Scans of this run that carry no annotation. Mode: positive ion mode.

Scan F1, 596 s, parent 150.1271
- 99.980	45
- 110.071	127
- 121.971	133
- 150.129	999

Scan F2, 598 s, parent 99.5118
- 88.005	912
- 89.003	424
- 92.951	267
- 94.946	256
- 97.010	848
- 98.006	999

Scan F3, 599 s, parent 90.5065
- 87.006	480
- 88.507	455
- 89.003	999

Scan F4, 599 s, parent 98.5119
- 87.002	999
- 88.949	454
- 90.007	898
- 90.946	565

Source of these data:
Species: Homo sapiens
MS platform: maXis
Preparation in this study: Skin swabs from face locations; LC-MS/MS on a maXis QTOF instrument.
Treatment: Colgate facial cleanser
Material: facial skin swab
Time: day 1, 24 hours after first use
Study: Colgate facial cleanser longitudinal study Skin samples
